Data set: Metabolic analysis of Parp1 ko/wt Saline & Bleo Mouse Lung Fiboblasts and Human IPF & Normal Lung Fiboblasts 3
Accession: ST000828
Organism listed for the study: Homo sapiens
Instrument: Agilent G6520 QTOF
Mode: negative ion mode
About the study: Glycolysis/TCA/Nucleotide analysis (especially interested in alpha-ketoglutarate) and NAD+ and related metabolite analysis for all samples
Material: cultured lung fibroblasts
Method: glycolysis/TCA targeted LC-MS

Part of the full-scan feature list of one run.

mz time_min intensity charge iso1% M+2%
263.053 8.94 1.5e3 - - -
248.043 8.95 1.9e3 - - -
330.918 9.02 1.4e3 - - -
228.160 9.05 2.4e3 - - -
256.237 9.05 2.4e3 - - -
258.922 9.05 1.4e3 - - -
121.029 9.12 1.9e4 - - -
248.042 9.14 1.6e3 - - -
77.039 9.17 1.6e3 - - -
122.032 9.19 1.9e3 - - -
1042.038 9.20 2.2e3 - - -
154.948 9.24 1.4e3 - - -
227.202 9.25 1.4e3 - - -
258.920 9.29 1.8e3 - - -
261.057 9.30 3.0e3 1 17 -
124.007 9.30 1.8e3 - - -
281.249 9.30 1.4e3 - - -
241.217 9.37 1.4e3 - - -
284.267 9.38 1.4e3 - - -
274.051 9.48 1.5e3 - - -
214.144 9.53 1.2e3 - - -
232.925 9.60 1.3e3 - - -
217.002 9.63 4.2e3 - - -
154.946 9.68 1.5e3 - - -
281.248 9.70 1.3e3 - - -
263.051 9.80 1.2e3 - - -
284.267 9.93 1.3e3 - - -
193.053 9.98 1.7e3 - - -
232.924 10.06 1.3e3 - - -
227.200 10.06 1.2e3 - - -
285.099 10.13 1.8e3 - - -
248.042 10.23 1.7e3 - - -
249.034 10.25 4.9e3 1 14 -
143.107 10.26 1.3e3 - - -
258.920 10.28 2.4e3 - - -
284.268 10.30 1.2e3 - - -
330.917 10.31 1.5e3 - - -
274.049 10.61 1.4e3 - - -
258.920 10.71 1.5e3 - - -
176.044 10.71 1.2e3 - - -
274.053 10.71 1.2e3 - - -
193.053 10.89 1.5e3 - - -
284.266 10.94 1.4e3 - - -
125.042 11.01 2.2e3 - - -
984.005 11.06 1.2e3 - - -
281.248 11.08 1.2e3 - - -
241.218 11.11 1.2e3 - - -
154.946 11.19 1.6e3 - - -
248.045 11.24 1.2e3 - - -
274.051 11.26 1.2e3 - - -
128.034 11.31 2.7e3 - - -
437.086 11.31 2.0e3 - - -
984.004 11.31 1.4e3 - - -
258.922 11.32 1.3e3 - - -
983.995 11.37 1.2e3 - - -
258.920 11.51 1.6e3 - - -
274.051 11.61 1.2e3 - - -
217.002 11.85 4.2e3 - - -
163.024 11.87 2.3e3 - - -
984.009 12.17 1.4e3 - - -
959.984 12.20 1.5e3 - - -
983.998 12.35 1.2e3 - - -
223.021 12.45 1.5e3 - - -
59.014 12.48 7.9e3 - - -
141.016 12.57 2.9e4 - - -
143.107 12.62 1.2e3 - - -
157.122 12.77 1.5e3 - - -
223.020 12.80 1.3e3 - - -
116.970 12.82 3.1e3 - - -
256.237 12.82 1.3e3 - - -
92.927 12.87 1.9e3 - - -
176.983 12.90 3.1e3 - - -
256.234 12.93 1.7e3 - - -
142.020 12.95 1.7e3 - - -
256.237 13.05 1.6e3 - - -
134.894 13.08 1.4e3 - - -
152.938 13.10 1.6e3 - - -
249.031 13.21 1.8e3 - - -
134.894 13.53 1.6e3 - - -
805.985 13.59 2.1e5 1 16 3
119.036 13.59 2.1e5 1 7 -
996.011 13.59 1.6e5 1 23 4
1040.038 13.59 1.1e5 1 26 5
880.021 13.59 3.2e4 1 22 4
705.991 13.59 2.8e4 1 13 -
727.993 13.59 1.1e4 - - -
896.017 13.59 9.1e3 1 22 -
855.977 13.59 7.1e3 1 23 -
261.059 13.59 5.9e3 - - -
827.986 13.59 4.1e3 - - -
691.976 13.59 3.6e3 - - -
605.996 13.59 3.4e3 - - -
305.023 13.59 3.0e3 - - -
984.004 13.59 2.9e3 - - -
581.957 13.59 2.2e3 - - -
1176.233 13.59 2.2e3 - - -
978.979 13.59 1.6e3 - - -
940.002 13.59 1.6e3 - - -
284.266 13.59 1.3e3 - - -
693.968 13.59 1.3e3 - - -
